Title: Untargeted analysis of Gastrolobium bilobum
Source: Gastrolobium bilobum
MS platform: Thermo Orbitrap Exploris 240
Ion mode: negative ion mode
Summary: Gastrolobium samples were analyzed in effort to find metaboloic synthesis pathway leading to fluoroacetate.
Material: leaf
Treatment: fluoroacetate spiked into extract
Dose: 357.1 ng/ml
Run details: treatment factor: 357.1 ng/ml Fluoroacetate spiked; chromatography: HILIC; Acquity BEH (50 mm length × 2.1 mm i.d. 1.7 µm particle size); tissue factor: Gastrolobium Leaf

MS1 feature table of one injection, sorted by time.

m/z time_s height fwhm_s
249.0148 131 6.5e4 5
395.0184 131 6.3e4 2
394.8908 132 1.7e5 4
68.9959 132 1.0e5 1
190.8425 132 6.7e4 12
406.1051 132 6.1e4 3
332.0834 132 5.6e4 1
66.0098 132 9.8e4 1
247.9600 132 7.4e4 4
384.9354 132 7.0e4 4
326.9034 132 1.7e5 6
277.0372 132 1.3e5 4
533.1723 132 7.1e4 2
435.8939 132 5.9e4 4
461.1512 132 5.8e4 1
387.1145 132 2.0e5 2
171.0065 132 9.4e4 1
201.0017 132 8.1e4 5
377.0857 132 6.0e4 2
462.8783 132 4.9e4 4
222.9837 132 1.1e5 3
418.1205 133 7.0e4 1
401.1299 133 1.1e5 1
68.9959 133 1.0e5 1
469.1172 133 5.7e4 1
182.9745 133 4.7e4 2
210.8840 133 5.8e4 4
250.0181 133 4.8e4 3
188.9331 133 4.4e4 7
262.0568 133 5.4e5 1
330.0443 133 1.6e5 2
180.8997 133 6.5e4 4
197.9631 134 2.6e5 3
317.0549 134 1.9e5 1
146.9660 134 4.9e5 4
406.1201 134 1.2e5 1
343.1245 134 8.5e4 1
243.0180 134 4.5e4 1
129.9758 134 1.4e5 4
389.1300 134 1.1e5 1
379.1012 134 5.3e4 1
170.8709 134 4.8e4 3
328.9037 134 7.0e4 2
260.9162 134 6.7e4 2
229.0092 134 6.0e4 3
396.8911 134 5.8e4 3
79.0176 134 5.7e4 2
535.1878 134 4.4e4 1
240.8709 134 4.4e4 2
403.0471 135 5.9e4 1
195.0510 135 3.6e5 5
306.0766 135 1.1e5 1
366.9974 135 7.2e4 1
335.0597 135 2.6e5 1
254.0154 135 1.2e5 2
68.9959 135 1.1e5 2
330.0677 135 8.5e4 1
226.9964 135 8.4e4 2
459.1355 135 6.2e4 1
146.0347 135 5.6e4 8
231.9166 135 5.4e4 1
383.1195 135 3.4e5 1
305.0490 135 2.9e5 1
365.0492 135 1.2e5 1
248.9219 135 1.2e5 2
387.0312 135 8.8e4 1
227.9368 135 4.7e4 1
381.0658 135 4.6e4 1
455.0184 135 7.3e4 1
376.0554 135 6.2e4 1
254.9264 135 6.2e4 2
159.8868 135 5.9e4 5
163.9857 135 4.4e4 3
232.9448 136 1.0e5 2
182.9801 136 1.0e5 6
401.1300 136 6.2e4 1
252.9730 136 5.2e4 2
332.8694 136 8.4e4 1
264.8819 136 8.0e4 1
164.9570 136 2.2e5 2
68.9960 136 1.0e5 1
254.0518 136 5.1e5 2
183.0003 136 9.8e4 1
355.0458 136 9.4e4 1
143.9520 136 5.6e4 1
325.0776 136 1.9e5 1
336.8874 136 1.6e5 1
316.8534 136 5.7e4 1
216.9284 136 3.2e5 4
233.9360 136 3.0e5 1
273.9422 136 1.5e5 1
284.9161 136 1.3e5 1
147.0299 136 1.1e5 4
391.8710 136 1.1e5 1
314.9054 137 5.1e5 3
168.9812 137 4.6e5 2
434.8642 137 1.5e5 3
532.8413 137 1.1e5 2
231.9945 137 8.7e4 2
235.9031 137 7.6e4 2
129.0193 137 5.3e4 2
196.8947 137 3.7e5 2
263.0173 137 1.1e5 2
157.9313 137 5.1e4 3
387.0100 137 1.2e5 1
78.9591 137 1.1e5 1
243.8637 137 7.2e4 2
646.7877 137 6.0e4 2
348.8432 137 5.9e4 5
328.9681 137 5.5e4 2
193.9077 137 5.1e4 2
291.0372 137 4.8e4 2
335.8746 137 3.1e5 2
488.8775 137 2.3e5 1
510.8591 137 1.8e5 2
234.7615 137 1.1e5 2
608.8358 137 6.4e4 1
619.8267 137 6.3e4 1
158.9254 137 4.6e4 1
142.9751 137 3.5e5 2
444.8196 137 1.9e5 2
196.9761 137 1.3e5 3
542.7964 137 8.7e4 2
668.8151 137 8.4e4 1
630.8181 137 7.0e4 2
111.0087 137 6.1e4 3
586.8541 137 5.7e4 1
178.8153 137 5.2e4 1
178.9401 137 4.5e4 1
196.9507 137 1.7e5 1
289.8691 137 1.6e5 2
387.8461 137 1.6e5 1
230.7663 137 1.1e5 2
554.7878 137 4.4e4 1
446.8203 138 8.3e4 2
310.9564 138 4.5e4 2
283.9031 138 1.4e5 2
238.8976 138 1.1e5 2
224.8035 138 8.8e4 4
200.9864 138 8.8e4 4
132.0302 138 8.4e4 2
226.8012 138 6.3e4 6
135.0299 138 5.7e4 3
586.8066 138 5.6e4 1
98.9738 138 4.9e4 1
260.9593 138 3.7e5 2
159.9653 138 1.9e5 3
460.9468 138 1.3e5 2
207.0145 138 9.4e4 2
564.7784 138 9.2e4 2
198.9178 138 7.7e4 4
597.7984 138 7.2e4 2
305.8851 138 6.7e4 5
254.9134 138 6.4e4 2
662.7548 138 5.7e4 2
227.9369 138 1.9e5 2
78.9592 138 6.8e4 1
161.0455 138 4.5e4 1
210.9625 138 5.5e5 2
317.0102 138 2.7e5 3
346.8429 138 1.1e5 2
173.0091 138 1.0e5 4
408.8808 138 6.9e4 5
89.0244 138 5.4e5 8
186.9341 138 8.6e4 2
368.8246 138 5.9e4 2
566.7790 138 4.5e4 2
362.8754 138 3.8e5 3
134.0176 138 3.5e5 4
390.8706 138 3.4e5 4
331.9842 138 2.3e5 2
138.8601 138 9.7e4 6
157.9314 138 6.6e4 2
77.0044 138 5.9e4 11
233.9297 139 3.8e5 2
325.0777 139 1.9e5 2
188.9415 139 1.8e5 2
249.9423 139 1.2e5 2
185.9473 139 8.6e4 2
143.9520 139 5.9e4 2
157.8719 139 5.3e4 4
189.9403 139 5.1e4 2
142.9446 139 4.5e4 2
115.0037 139 9.3e4 4
175.9418 139 8.1e4 2
488.7837 139 4.6e4 1
316.8533 139 8.2e4 3
267.9528 139 7.6e4 2
466.8013 139 7.1e4 3
305.0490 139 1.4e5 3
294.8713 139 1.3e5 4
248.9219 139 1.2e5 2
135.0185 139 1.1e5 2
182.9778 139 1.1e5 9
203.9367 139 6.7e4 4
242.8998 139 6.0e4 5
254.0518 139 4.0e5 2
299.9191 139 1.6e5 2
355.0459 139 7.9e4 3
193.0604 139 5.9e4 1
